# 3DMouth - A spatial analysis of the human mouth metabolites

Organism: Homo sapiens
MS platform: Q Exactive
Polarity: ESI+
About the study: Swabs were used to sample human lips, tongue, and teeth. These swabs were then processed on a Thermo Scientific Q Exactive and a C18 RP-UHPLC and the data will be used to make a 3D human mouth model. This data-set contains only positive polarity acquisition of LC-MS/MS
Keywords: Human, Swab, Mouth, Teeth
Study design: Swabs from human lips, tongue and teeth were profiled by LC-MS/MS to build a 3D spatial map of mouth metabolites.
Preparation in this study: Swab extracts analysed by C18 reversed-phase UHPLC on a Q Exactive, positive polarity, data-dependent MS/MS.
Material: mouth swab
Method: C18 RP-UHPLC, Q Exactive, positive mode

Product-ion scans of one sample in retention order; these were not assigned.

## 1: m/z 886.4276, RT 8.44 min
# m/z|rel_int
373.0800|15
357.0680|12
356.0700|34
355.0694|100
309.2780|6
303.0196|10
286.0093|12
285.0092|55
268.9778|10
147.1014|19
133.0859|10
103.0757|75
91.0578|54
89.0602|15

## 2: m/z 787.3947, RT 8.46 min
# m/z|rel_int
787.3931|100
309.2784|1
225.0424|1
177.1118|1
155.0701|1
147.1014|7
147.0472|2
133.0859|3
104.0790|2
103.0757|30
95.0162|2
91.0580|1
89.0602|5
87.0445|1

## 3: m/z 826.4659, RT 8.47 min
# m/z|rel_int
826.4637|5
309.2782|6
237.0787|5
227.0215|5
226.0428|5
225.0426|29
147.1014|26
147.0471|10
133.0859|6
104.0790|5
103.0757|100
91.0578|10
89.0602|12
87.0445|5

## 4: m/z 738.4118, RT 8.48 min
# m/z|rel_int
738.4106|5
255.0893|4
237.0788|8
227.0220|5
226.0430|5
225.0426|27
191.0731|5
147.1014|24
147.0470|11
133.0859|4
104.0789|5
103.0756|100
91.0578|5
89.0601|7

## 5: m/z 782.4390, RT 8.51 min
# m/z|rel_int
782.4377|5
237.0787|7
227.0220|5
226.0431|6
225.0426|28
191.0732|5
147.1014|25
147.0471|11
133.0858|5
115.0755|5
104.0789|5
103.0757|100
91.0578|6
89.0601|9

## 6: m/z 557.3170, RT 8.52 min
# m/z|rel_int
311.2941|8
299.0615|17
207.0900|4
191.0764|4
181.0709|7
167.0553|4
147.1034|14
147.0471|16
133.0876|6
104.0802|6
103.0757|100
95.0173|10
89.0611|12
87.0446|5

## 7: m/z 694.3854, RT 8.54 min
# m/z|rel_int
694.3847|4
255.0895|5
237.0789|12
227.0219|4
226.0430|5
225.0427|26
207.0866|4
191.0731|4
147.1014|25
147.0471|10
104.0790|5
103.0757|100
91.0578|5
89.0602|6

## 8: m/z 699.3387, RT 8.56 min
# m/z|rel_int
699.3411|100
309.2790|2
225.0427|1
177.1122|1
147.1015|7
147.0470|2
133.0860|3
123.0807|1
104.0790|2
103.0757|26
95.0163|2
91.0579|1
89.0602|5
87.0446|1

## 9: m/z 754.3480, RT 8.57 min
# m/z|rel_int
374.0806|6
373.0799|17
357.0676|13
356.0699|38
355.0695|100
303.0197|10
286.0095|13
285.0093|53
268.9779|10
147.1014|13
133.0858|7
103.0757|46
91.0578|50
89.0602|10

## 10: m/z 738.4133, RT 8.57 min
# m/z|rel_int
738.4104|5
255.0897|4
237.0788|7
227.0219|4
226.0430|5
225.0426|25
191.0731|5
147.1015|24
147.0471|12
133.0859|4
104.0790|5
103.0757|100
91.0578|7
89.0602|8

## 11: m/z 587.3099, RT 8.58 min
# m/z|rel_int
359.0289|5
309.2783|8
255.0897|4
249.0790|6
238.0839|5
237.0833|24
225.0427|9
147.1015|17
147.0471|11
104.0803|6
103.0757|100
95.0163|9
91.0578|8
89.0611|10

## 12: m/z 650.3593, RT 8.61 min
# m/z|rel_int
281.1050|6
255.0894|5
251.1123|4
237.0788|14
226.0430|4
225.0426|20
207.0865|7
181.0709|4
147.1014|26
147.0471|4
104.0789|5
103.0757|100
91.0578|4
89.0601|4

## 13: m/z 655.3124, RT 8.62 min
# m/z|rel_int
655.3148|100
397.2127|1
309.2783|1
225.0426|1
147.1014|3
147.0470|1
133.0859|2
123.0805|1
104.0789|1
103.0756|18
95.0162|1
91.0579|1
89.0602|3
87.0445|1

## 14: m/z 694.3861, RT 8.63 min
# m/z|rel_int
694.3856|5
255.0894|5
251.1124|4
237.0788|11
226.0430|4
225.0426|25
207.0864|5
191.0732|4
147.1014|26
147.0471|9
104.0790|5
103.0757|100
91.0578|7
89.0602|6

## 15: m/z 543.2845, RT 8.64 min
# m/z|rel_int
309.2788|8
255.0895|5
249.0791|6
238.0839|8
237.0831|36
225.0426|11
223.0636|4
147.1015|14
147.0491|5
104.0790|6
103.0757|100
95.0163|4
91.0578|6
89.0602|8

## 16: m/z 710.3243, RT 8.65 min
# m/z|rel_int
373.0798|16
357.0675|13
356.0699|36
355.0693|100
310.2815|15
309.2782|71
303.0196|8
286.0094|12
285.0092|51
268.9778|10
147.1013|16
103.0756|55
91.0578|51
89.0601|11

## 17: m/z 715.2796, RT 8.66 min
# m/z|rel_int
715.2822|100
359.0732|2
358.0685|2
299.0606|2
225.0428|2
147.1015|7
147.0470|3
133.0876|3
104.0801|2
103.0756|31
95.0163|3
91.0587|3
89.0611|5
87.0445|2

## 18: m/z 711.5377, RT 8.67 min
# m/z|rel_int
374.0807|6
357.0674|31
356.0700|40
355.0694|20
311.2846|7
310.2816|45
309.2783|100
287.0067|11
286.0095|15
285.0091|17
147.1014|18
103.0756|65
91.0578|29
89.0601|10

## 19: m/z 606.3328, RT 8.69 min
# m/z|rel_int
281.1049|6
255.0894|8
251.1123|3
238.0796|4
237.0788|16
226.0428|3
225.0425|16
207.0865|10
181.0708|5
147.1014|33
147.0471|3
104.0789|5
103.0756|100
91.0578|4

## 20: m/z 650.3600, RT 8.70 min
# m/z|rel_int
309.2784|5
281.1052|4
255.0893|5
251.1125|4
237.0788|13
225.0425|18
207.0864|7
181.0707|4
147.1014|27
147.0470|4
104.0789|5
103.0757|100
91.0578|8
89.0602|5

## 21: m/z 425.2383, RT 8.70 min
# m/z|rel_int
225.0462|4
208.0905|3
207.0865|12
182.0748|3
181.0735|24
169.0368|4
167.0555|8
163.0627|7
149.0469|3
147.1033|12
104.0802|5
103.0757|100
89.0612|3
87.0455|4

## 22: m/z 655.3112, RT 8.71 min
# m/z|rel_int
655.3145|100
447.3459|1
309.2786|2
225.0422|3
147.1013|11
147.0471|4
145.0680|2
133.0860|4
104.0789|3
103.0757|50
95.0163|3
91.0579|3
89.0601|7
87.0445|2

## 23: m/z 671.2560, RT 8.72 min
# m/z|rel_int
671.2556|100
389.2143|3
359.0657|1
359.0276|1
299.0671|2
225.0463|2
147.1014|5
147.0471|3
133.0859|2
103.0757|26
95.0163|3
91.0579|3
89.0601|5
87.0454|1

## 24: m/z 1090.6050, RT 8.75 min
# m/z|rel_int
300.0668|3
299.0612|14
237.0830|5
225.0431|4
207.0901|3
181.0709|4
167.0557|4
147.1014|24
147.0470|5
104.0803|5
103.0757|100
95.0163|3
89.0602|6
87.0445|3

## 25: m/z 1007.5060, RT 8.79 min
# m/z|rel_int
1007.5065|98
299.0678|3
225.0469|4
155.0720|4
147.1034|22
147.0472|7
133.0862|6
117.0926|4
104.0791|6
103.0757|100
95.0163|7
91.0588|4
89.0602|11
87.0454|3

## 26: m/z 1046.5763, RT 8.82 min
# m/z|rel_int
300.0623|3
299.0616|12
237.0788|4
225.0426|5
181.0711|4
167.0576|3
147.1014|19
147.0471|5
133.0876|4
104.0791|4
103.0757|100
95.0163|3
91.0578|3
89.0611|6

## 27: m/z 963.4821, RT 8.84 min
# m/z|rel_int
963.4793|100
344.9848|3
299.0663|3
270.3152|7
225.0462|4
147.1014|19
147.0490|8
133.0877|5
104.0790|5
103.0757|97
95.0162|6
91.0578|4
89.0602|9
87.0454|3

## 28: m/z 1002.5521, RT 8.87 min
# m/z|rel_int
300.0626|3
299.0616|13
237.0793|5
225.0464|4
181.0710|3
167.0577|4
147.1035|20
147.0472|5
133.0877|3
104.0802|5
103.0757|100
95.0164|3
89.0602|6
87.0445|3

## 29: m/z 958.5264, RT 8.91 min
# m/z|rel_int
300.0617|3
299.0613|11
270.3154|3
237.0830|5
225.0428|4
207.0866|3
181.0711|4
147.1014|24
147.0471|5
104.0802|5
103.0757|100
95.0163|4
89.0602|5
87.0454|3

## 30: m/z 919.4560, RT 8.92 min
# m/z|rel_int
919.4543|70
299.0612|3
271.3189|7
270.3152|20
225.0430|5
147.1015|21
147.0470|7
133.0859|6
104.0789|6
103.0757|100
95.0163|7
91.0578|4
89.0602|12
87.0446|4

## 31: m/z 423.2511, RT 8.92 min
# m/z|rel_int
395.2298|29
377.2196|72
361.2038|30
359.2086|100
203.0209|39
191.0039|31
189.0055|100
187.0290|30
177.0079|50
174.9901|86
173.0107|62
158.9970|34
116.9721|35
103.0756|35

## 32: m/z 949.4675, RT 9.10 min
# m/z|rel_int
949.4651|100
270.3154|7
225.0464|3
167.0578|2
147.1015|15
147.0472|5
133.0858|4
117.0925|3
104.0803|6
103.0757|69
95.0163|3
91.0589|2
89.0611|8
87.0445|4

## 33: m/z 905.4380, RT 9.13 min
# m/z|rel_int
905.4390|100
623.3640|2
270.3151|4
225.0425|3
147.1015|12
147.0470|4
133.0858|4
117.0910|2
104.0790|4
103.0757|56
95.0162|4
91.0578|2
89.0602|7
87.0445|3

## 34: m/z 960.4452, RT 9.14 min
# m/z|rel_int
431.0870|7
430.0889|20
429.0883|47
361.0260|10
360.0283|33
359.0280|100
342.9967|10
225.0429|8
167.0553|22
147.1014|22
133.0859|8
103.0757|98
91.0578|41
89.0602|16

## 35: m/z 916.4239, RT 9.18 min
# m/z|rel_int
431.0867|7
430.0888|20
429.0883|46
361.0262|10
360.0284|33
359.0280|100
342.9963|11
225.0428|7
167.0553|23
147.1015|21
133.0859|8
103.0757|85
91.0578|39
89.0602|13

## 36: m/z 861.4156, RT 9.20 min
# m/z|rel_int
861.4133|100
299.0621|2
225.0426|3
200.2371|7
167.0557|2
147.1015|12
147.0471|4
133.0859|4
104.0789|4
103.0757|54
95.0163|3
91.0579|3
89.0602|7
87.0444|2

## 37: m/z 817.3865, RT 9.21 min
# m/z|rel_int
817.3867|100
535.3079|2
299.0614|1
225.0422|2
191.0731|1
167.0551|2
147.1014|10
147.0469|4
133.0858|3
104.0789|3
103.0757|47
95.0163|3
89.0602|5
87.0445|2

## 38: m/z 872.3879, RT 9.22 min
# m/z|rel_int
431.0867|8
430.0889|22
429.0884|51
361.0260|11
360.0284|32
359.0280|100
342.9957|9
225.0427|6
167.0553|23
147.1014|18
133.0859|7
103.0757|77
91.0578|41
89.0602|12

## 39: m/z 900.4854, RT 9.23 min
# m/z|rel_int
300.0613|6
299.0612|18
225.0423|6
171.1403|4
167.0553|17
147.1014|25
147.0470|8
133.0859|7
104.0791|5
103.0757|100
95.0174|5
91.0588|4
89.0611|11
87.0454|4

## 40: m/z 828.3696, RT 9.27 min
# m/z|rel_int
431.0864|9
430.0888|22
429.0883|48
361.0261|12
360.0283|34
359.0280|100
342.9962|9
167.0553|23
149.0446|6
147.1014|18
133.0857|6
103.0757|74
91.0578|40
89.0602|10

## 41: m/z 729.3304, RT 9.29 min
# m/z|rel_int
729.3333|100
447.2558|2
225.0425|2
167.0551|1
147.1014|5
147.0472|2
145.0678|1
133.0859|2
104.0791|2
103.0757|25
95.0163|2
91.0579|2
89.0602|3
87.0444|1

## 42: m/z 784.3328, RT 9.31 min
# m/z|rel_int
431.0856|9
430.0891|25
429.0884|54
361.0261|12
360.0286|36
359.0280|100
342.9962|9
225.0426|8
167.0553|25
147.1015|21
133.0858|8
103.0757|98
91.0578|43
89.0602|12

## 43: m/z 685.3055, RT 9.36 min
# m/z|rel_int
685.3077|100
403.2295|2
299.0605|1
270.3155|1
225.0426|2
147.1015|6
147.0470|2
133.0859|3
104.0790|2
103.0757|27
95.0164|3
91.0579|2
89.0602|4
87.0444|1

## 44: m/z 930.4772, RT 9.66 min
# m/z|rel_int
299.0612|10
239.0947|15
191.0734|4
167.0553|8
147.1014|23
147.0471|9
133.0876|4
117.0926|4
115.0756|4
104.0802|4
103.0757|100
95.0163|6
91.0578|6
89.0602|9

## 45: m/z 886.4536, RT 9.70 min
# m/z|rel_int
299.0610|10
239.0947|13
237.0788|5
225.0426|5
191.0733|4
167.0552|7
147.1014|23
147.0470|10
133.0858|4
104.0790|5
103.0757|100
95.0162|4
91.0578|5
89.0601|7

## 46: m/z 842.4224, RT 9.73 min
# m/z|rel_int
299.0612|10
239.0947|12
237.0789|6
225.0425|4
191.0732|4
167.0552|6
159.1015|3
147.1014|25
147.0471|9
104.0802|5
103.0757|100
95.0163|4
91.0578|4
89.0602|6

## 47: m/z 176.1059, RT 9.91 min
# m/z|rel_int
176.1058|59
161.0820|8
153.0895|7
136.0859|13
136.0741|8
135.0791|100
134.0713|56
122.0714|6
120.0557|7
108.0685|9
95.0608|22
94.0530|17
93.0452|9
82.0531|31

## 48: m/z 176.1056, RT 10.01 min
# m/z|rel_int
176.1057|59
161.0820|8
153.0895|8
136.0856|10
136.0740|6
135.0791|100
134.0713|55
122.0714|6
120.0558|6
108.0684|9
95.0608|20
94.0530|17
93.0452|8
82.0531|29

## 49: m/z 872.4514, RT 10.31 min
# m/z|rel_int
359.0357|3
299.0612|4
225.0430|6
200.2376|4
167.0572|3
147.1035|19
147.0472|7
133.0861|6
104.0803|5
103.0757|100
95.0164|8
91.0588|7
89.0602|14
87.0454|3

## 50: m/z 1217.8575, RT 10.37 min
# m/z|rel_int
1217.8452|100
661.5657|2
269.2518|8
255.2354|9
225.0454|4
147.1016|14
147.0483|4
133.0870|3
117.0921|2
104.0802|4
103.0757|80
95.0169|4
91.0587|3
89.0610|8

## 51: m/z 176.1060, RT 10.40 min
# m/z|rel_int
176.1055|55
161.0820|9
153.0895|7
136.0859|14
136.0741|7
135.0791|100
134.0713|59
122.0714|7
120.0558|7
108.0685|10
95.0608|22
94.0530|19
93.0452|9
82.0531|32

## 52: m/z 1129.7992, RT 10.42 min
# m/z|rel_int
1129.7937|100
359.0355|7
355.0743|7
299.0617|10
269.2515|5
255.2355|6
239.0993|8
225.0467|9
167.0553|9
147.1014|19
147.0487|5
103.0757|96
91.0578|11
89.0602|8

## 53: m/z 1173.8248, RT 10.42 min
# m/z|rel_int
1173.8201|100
299.0650|3
269.2470|18
255.2360|13
225.0454|3
147.1035|22
147.0480|4
133.0869|2
117.0922|3
104.0802|6
103.0756|95
95.0174|8
91.0587|2
89.0611|9

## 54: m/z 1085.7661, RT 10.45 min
# m/z|rel_int
1085.7682|100
299.0662|3
269.2527|4
227.0246|2
225.0465|5
147.1015|18
147.0491|4
133.0879|5
104.0802|5
103.0757|83
95.0173|5
91.0584|3
89.0602|9
87.0452|2

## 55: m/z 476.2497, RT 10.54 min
# m/z|rel_int
434.2189|14
433.2080|49
400.7118|3
389.1873|11
261.1375|4
217.1104|14
201.2404|22
200.2371|100
173.0831|15
155.0702|66
111.0456|14
103.0764|4
85.0773|3
83.0504|3

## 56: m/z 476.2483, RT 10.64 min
# m/z|rel_int
434.2181|13
433.2064|42
389.1856|5
299.3239|3
217.1074|16
201.2406|23
200.2402|100
198.8745|2
173.0833|15
156.0752|4
155.0723|62
155.0514|3
111.0453|9
83.0503|3

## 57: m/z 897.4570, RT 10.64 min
# m/z|rel_int
309.2782|41
299.0665|3
225.0428|6
167.0575|4
147.1014|19
147.0491|7
133.0876|8
117.0926|4
104.0801|6
103.0757|100
95.0165|6
91.0588|4
89.0602|13
87.0454|4

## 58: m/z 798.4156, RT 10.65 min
# m/z|rel_int
309.2835|3
299.0665|4
237.0820|3
225.0425|6
147.1035|20
147.0471|6
145.0697|3
133.0862|7
104.0790|6
103.0757|100
95.0174|7
91.0579|7
89.0602|12
87.0453|4

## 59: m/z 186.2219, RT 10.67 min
# m/z|rel_int
186.2246|100
165.0797|5
161.0846|13
148.0765|8
147.0810|11
147.0685|24
146.0734|11
146.0607|6
120.0575|8
119.9771|15
118.9693|8
106.0417|6
102.1294|5
88.0231|5

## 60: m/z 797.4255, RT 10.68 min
# m/z|rel_int
309.2790|10
307.2674|5
299.0667|5
225.0429|6
191.0763|3
147.1016|19
147.0471|8
133.0877|6
104.0803|5
103.0757|100
95.0164|9
91.0587|5
89.0602|12
87.0454|5

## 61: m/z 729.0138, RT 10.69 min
# m/z|rel_int
310.2819|23
309.2784|73
281.2516|9
256.2353|22
255.2315|100
147.1015|16
147.0490|9
133.0875|13
103.0757|94
95.0870|13
95.0174|10
89.0612|24
83.0869|10
81.0714|10

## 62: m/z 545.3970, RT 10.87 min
# m/z|rel_int
271.3184|6
270.3151|23
270.2887|1
201.2404|16
200.2371|100
116.1450|2

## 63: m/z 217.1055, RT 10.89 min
# m/z|rel_int
199.0992|9
174.0841|8
173.0807|74
172.1354|15
156.0734|12
155.0701|100
153.9368|33
135.9262|10
129.0547|24
117.9599|7
111.0456|56
101.0600|12
89.0611|11
83.0497|18

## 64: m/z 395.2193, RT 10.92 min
# m/z|rel_int
351.1895|25
349.1879|55
333.1801|25
332.8217|28
331.1775|92
330.8208|38
203.0211|35
191.0031|25
189.0057|63
177.0079|37
174.9920|52
173.0133|45
130.1606|100
116.9734|34

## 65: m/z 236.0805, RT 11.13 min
# m/z|rel_int
236.0803|75
231.9369|18
219.9332|10
214.0889|17
213.9225|100
203.9415|18
201.9223|20
183.9123|15
181.0411|8
169.9329|19
163.0277|24
155.0702|51
111.0454|8
84.9602|11

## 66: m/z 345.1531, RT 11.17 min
# m/z|rel_int
345.1509|100
336.8070|6
308.8540|7
294.8894|6
291.8523|5
253.8842|17
226.8960|9
208.8857|15
173.0827|16
171.9134|5
159.9709|8
158.1022|4
155.0723|24
111.8580|4

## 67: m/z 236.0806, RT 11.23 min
# m/z|rel_int
236.0803|31
231.9368|19
226.8970|7
219.9334|11
214.9260|7
214.0858|8
213.9223|100
203.9383|21
201.9226|18
183.9118|17
173.0834|7
169.9325|23
163.0297|7
155.0701|19

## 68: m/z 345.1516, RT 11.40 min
# m/z|rel_int
345.1513|100
332.1537|5
322.8654|11
294.8730|7
242.2079|5
202.0977|5
181.8126|4
173.0833|22
155.0724|19
111.0454|7

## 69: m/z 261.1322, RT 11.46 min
# m/z|rel_int
261.1319|49
256.8904|11
255.9221|6
237.9119|31
224.9013|13
173.0808|29
156.0763|13
155.0703|100
149.0234|43
114.0929|13
113.9650|6
111.0457|17
84.9608|6
83.0505|13

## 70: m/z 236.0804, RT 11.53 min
# m/z|rel_int
236.0802|15
231.9329|18
219.9331|12
214.9265|8
214.0888|6
213.9223|100
203.9382|22
201.9257|22
185.9304|6
183.9147|20
173.0833|6
169.9326|24
163.0301|6
155.0701|14

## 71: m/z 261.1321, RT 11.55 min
# m/z|rel_int
261.1319|40
237.9116|22
224.9017|9
217.1091|6
173.0808|27
156.0756|9
155.0701|100
149.0231|33
129.0564|9
127.0762|8
114.0915|17
111.0444|17
84.9610|13
83.0505|10

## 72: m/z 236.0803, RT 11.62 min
# m/z|rel_int
236.0802|20
231.9330|17
219.9331|11
214.9261|7
213.9224|100
203.9381|26
201.9225|22
185.9305|5
183.9147|15
173.0833|6
169.9326|27
163.0298|6
155.0702|17
111.0457|6

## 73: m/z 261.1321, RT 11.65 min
# m/z|rel_int
261.1322|45
255.9225|6
237.9084|34
224.9003|9
217.1088|6
173.0808|36
156.0760|13
155.0701|100
149.0253|36
127.0772|10
114.0928|15
111.0455|23
84.9607|10
83.0503|10

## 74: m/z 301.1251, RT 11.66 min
# m/z|rel_int
301.1258|100
279.8735|7
278.8759|5
277.8672|8
269.8525|6
268.8548|7
267.8997|8
256.8536|10
254.8903|5
254.8516|9
251.8853|40
224.9004|8
216.7655|4
213.9071|6

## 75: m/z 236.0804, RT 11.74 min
# m/z|rel_int
236.0800|19
231.9330|15
219.9327|10
214.9264|7
214.0885|5
213.9223|100
203.9382|20
201.9228|19
183.9120|18
173.0828|5
169.9326|24
163.0297|5
155.0701|14
111.0453|5

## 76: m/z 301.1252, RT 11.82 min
# m/z|rel_int
301.1249|100
254.8512|6
251.8891|23
241.8280|4
235.8719|4
224.8995|4
84.9608|6

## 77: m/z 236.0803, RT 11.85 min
# m/z|rel_int
231.9328|19
219.9328|11
214.9262|9
214.0888|5
213.9223|100
203.9381|24
201.9256|23
185.9303|5
183.9149|18
173.0831|6
169.9327|28
163.0300|6
155.0723|15
111.0456|5

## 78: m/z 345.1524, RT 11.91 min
# m/z|rel_int
345.1513|100
322.8626|30
294.8727|18
284.8846|5
250.7951|4
173.0834|17
161.1163|4
155.0724|20

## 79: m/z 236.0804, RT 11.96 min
# m/z|rel_int
236.0799|28
231.9329|15
219.9329|12
214.9270|7
213.9223|100
203.9384|19
201.9226|23
185.9307|6
183.9120|17
173.0833|8
169.9328|23
163.0276|7
155.0701|21
111.0457|6

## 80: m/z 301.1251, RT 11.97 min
# m/z|rel_int
301.1252|100
251.8890|15
219.9969|4
197.2013|3
155.0721|4
